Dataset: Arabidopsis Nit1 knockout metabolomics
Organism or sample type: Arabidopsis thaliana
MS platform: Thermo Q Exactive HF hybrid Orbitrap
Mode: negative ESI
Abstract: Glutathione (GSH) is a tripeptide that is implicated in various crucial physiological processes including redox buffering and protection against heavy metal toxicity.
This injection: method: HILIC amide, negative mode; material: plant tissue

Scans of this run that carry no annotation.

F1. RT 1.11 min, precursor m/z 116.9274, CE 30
73.0284 (23), 99.9246 (178), 116.9274 (999)

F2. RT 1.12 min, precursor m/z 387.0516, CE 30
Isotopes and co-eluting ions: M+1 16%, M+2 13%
95.9511 (48), 96.9589 (999)

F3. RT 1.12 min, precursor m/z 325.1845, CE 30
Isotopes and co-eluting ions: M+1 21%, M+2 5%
183.0114 (36), 213.8070 (6), 213.8318 (7), 325.1844 (999)

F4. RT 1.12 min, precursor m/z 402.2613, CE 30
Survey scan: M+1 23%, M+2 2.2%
61.9870 (999)

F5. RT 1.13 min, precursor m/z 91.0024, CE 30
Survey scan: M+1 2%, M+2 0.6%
80.2807 (999)

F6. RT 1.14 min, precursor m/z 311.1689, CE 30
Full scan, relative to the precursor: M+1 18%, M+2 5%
183.0115 (39), 311.1689 (999)

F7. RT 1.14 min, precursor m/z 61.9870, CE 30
61.9870 (999)

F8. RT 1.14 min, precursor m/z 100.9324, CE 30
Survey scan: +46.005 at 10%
50.0144 (9), 59.0124 (61), 71.0932 (11), 73.0282 (72), 100.9324 (999)

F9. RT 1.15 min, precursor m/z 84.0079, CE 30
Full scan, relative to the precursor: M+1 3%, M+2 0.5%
50.0025 (83), 63.0332 (66), 84.0079 (999)

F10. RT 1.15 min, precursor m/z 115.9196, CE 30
57.9743 (348), 115.9194 (999)

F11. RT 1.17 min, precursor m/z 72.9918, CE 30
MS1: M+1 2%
72.9918 (999)

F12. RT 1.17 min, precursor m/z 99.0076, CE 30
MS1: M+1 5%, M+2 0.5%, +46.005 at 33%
71.0125 (999), 99.0077 (968)

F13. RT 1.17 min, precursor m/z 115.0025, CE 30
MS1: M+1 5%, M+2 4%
67.0649 (134), 71.0127 (296), 71.9192 (138), 84.9893 (117), 97.9303 (167), 115.0026 (999)

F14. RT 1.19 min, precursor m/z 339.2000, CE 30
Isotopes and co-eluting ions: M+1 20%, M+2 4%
183.0115 (46), 339.1999 (999)

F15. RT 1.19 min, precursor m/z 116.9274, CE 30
59.0125 (150), 71.0125 (11), 73.0282 (11), 99.9246 (186), 116.9274 (999)

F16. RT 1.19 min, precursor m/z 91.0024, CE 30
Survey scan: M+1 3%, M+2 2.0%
53.6168 (923), 72.8912 (999)

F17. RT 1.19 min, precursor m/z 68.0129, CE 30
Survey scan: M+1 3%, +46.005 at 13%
50.0023 (752), 68.0129 (999)

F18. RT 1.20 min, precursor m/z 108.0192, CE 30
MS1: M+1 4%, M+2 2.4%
65.9972 (999), 108.0190 (145)

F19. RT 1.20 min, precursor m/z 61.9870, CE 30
61.9870 (999)

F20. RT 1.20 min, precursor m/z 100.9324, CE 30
59.0124 (15), 73.0282 (12), 100.9324 (999)

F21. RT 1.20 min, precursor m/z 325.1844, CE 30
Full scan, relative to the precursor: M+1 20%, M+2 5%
183.0114 (52), 325.1842 (999)

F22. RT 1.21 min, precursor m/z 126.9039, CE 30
126.8759 (9), 126.8806 (6), 126.9039 (999), 126.9259 (10)

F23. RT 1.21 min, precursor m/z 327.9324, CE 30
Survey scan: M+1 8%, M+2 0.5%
126.9039 (999)

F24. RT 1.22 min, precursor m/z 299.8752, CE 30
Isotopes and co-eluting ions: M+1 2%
126.9039 (999), 254.8175 (60)

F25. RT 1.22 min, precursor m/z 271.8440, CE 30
126.9039 (999), 254.8174 (119), 271.8441 (128)

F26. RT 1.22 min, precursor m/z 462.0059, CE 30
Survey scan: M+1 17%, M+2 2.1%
126.9039 (999)

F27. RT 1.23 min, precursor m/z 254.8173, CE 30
126.9039 (999), 175.0241 (46), 254.8175 (147)

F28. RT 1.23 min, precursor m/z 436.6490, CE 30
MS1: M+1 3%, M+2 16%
126.9039 (999)

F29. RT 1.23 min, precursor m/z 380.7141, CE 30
126.9039 (999), 380.7143 (192)

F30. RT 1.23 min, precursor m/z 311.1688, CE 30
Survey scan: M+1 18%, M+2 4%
183.0114 (35), 311.1687 (999)

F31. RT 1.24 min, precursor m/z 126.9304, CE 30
126.8807 (11), 126.9039 (999)

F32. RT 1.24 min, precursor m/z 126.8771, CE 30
126.9039 (999), 126.9270 (11)

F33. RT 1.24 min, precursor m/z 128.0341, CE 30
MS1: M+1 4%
50.9252 (15), 109.0519 (17), 123.8428 (17), 128.0342 (999)

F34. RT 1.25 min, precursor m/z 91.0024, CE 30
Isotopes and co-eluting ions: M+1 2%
51.4442 (974), 52.6612 (958), 79.4703 (999)

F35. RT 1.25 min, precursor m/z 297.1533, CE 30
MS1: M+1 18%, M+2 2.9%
183.0114 (66), 297.1529 (999)

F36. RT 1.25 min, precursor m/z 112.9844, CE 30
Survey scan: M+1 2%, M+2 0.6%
68.9944 (999), 112.9844 (48)

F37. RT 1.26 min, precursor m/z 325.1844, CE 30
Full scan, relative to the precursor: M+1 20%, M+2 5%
183.0112 (10), 184.0192 (18), 325.1844 (999)

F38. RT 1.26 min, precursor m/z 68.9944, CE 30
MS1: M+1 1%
68.9944 (999)

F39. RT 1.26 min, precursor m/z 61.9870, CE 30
61.9870 (999)

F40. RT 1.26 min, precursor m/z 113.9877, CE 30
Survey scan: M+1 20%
68.9945 (999), 69.9978 (975), 113.9879 (94)

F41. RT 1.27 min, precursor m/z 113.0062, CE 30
68.9944 (999)

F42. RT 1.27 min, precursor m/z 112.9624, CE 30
68.9944 (999)

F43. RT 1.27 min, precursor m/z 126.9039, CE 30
126.8754 (11), 126.9039 (999), 126.9263 (13), 127.0389 (7)

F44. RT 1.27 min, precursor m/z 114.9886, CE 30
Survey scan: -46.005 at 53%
68.9944 (999), 69.9978 (33), 71.0491 (37), 114.9890 (45)

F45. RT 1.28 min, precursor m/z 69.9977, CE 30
69.9978 (999)

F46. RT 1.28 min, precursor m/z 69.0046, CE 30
68.9944 (999)

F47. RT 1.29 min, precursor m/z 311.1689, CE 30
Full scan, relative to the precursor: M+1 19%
184.0192 (24), 278.2929 (6), 281.9906 (5), 311.1689 (999)

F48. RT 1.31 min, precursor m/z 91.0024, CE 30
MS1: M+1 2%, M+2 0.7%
53.3547 (948), 74.3526 (999)

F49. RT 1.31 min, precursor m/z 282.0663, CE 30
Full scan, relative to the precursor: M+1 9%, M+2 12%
57.9746 (50), 63.9612 (999), 73.9474 (52), 80.9641 (68), 126.9041 (61), 282.0667 (501)

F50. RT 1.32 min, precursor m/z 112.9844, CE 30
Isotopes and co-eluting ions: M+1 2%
68.9944 (999), 112.9844 (40)

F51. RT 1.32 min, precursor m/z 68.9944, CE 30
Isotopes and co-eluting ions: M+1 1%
68.9944 (999)

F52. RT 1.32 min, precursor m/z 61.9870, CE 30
61.9870 (999)

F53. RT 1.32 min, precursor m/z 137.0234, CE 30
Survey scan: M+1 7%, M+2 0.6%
93.0334 (999), 137.0234 (295)

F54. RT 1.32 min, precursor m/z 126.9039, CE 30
79.9560 (16), 80.9638 (18), 126.9039 (999)

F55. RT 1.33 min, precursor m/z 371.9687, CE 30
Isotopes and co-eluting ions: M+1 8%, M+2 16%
68.9944 (363), 80.9462 (66), 112.9844 (999)

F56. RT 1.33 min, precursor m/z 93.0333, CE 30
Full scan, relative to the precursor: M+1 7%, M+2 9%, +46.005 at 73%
65.0382 (25), 78.6844 (20), 93.0334 (999)

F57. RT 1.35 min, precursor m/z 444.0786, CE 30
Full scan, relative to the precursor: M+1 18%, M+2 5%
61.9870 (999)

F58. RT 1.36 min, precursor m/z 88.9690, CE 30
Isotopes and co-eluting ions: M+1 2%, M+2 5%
60.9740 (434), 88.9690 (999)

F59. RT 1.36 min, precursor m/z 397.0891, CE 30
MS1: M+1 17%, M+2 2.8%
61.9870 (999)

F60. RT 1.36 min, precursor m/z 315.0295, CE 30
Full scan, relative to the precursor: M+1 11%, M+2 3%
68.9945 (56), 79.9561 (156), 95.9511 (54), 96.9589 (999), 112.9845 (149), 113.9879 (42), 315.0297 (432)
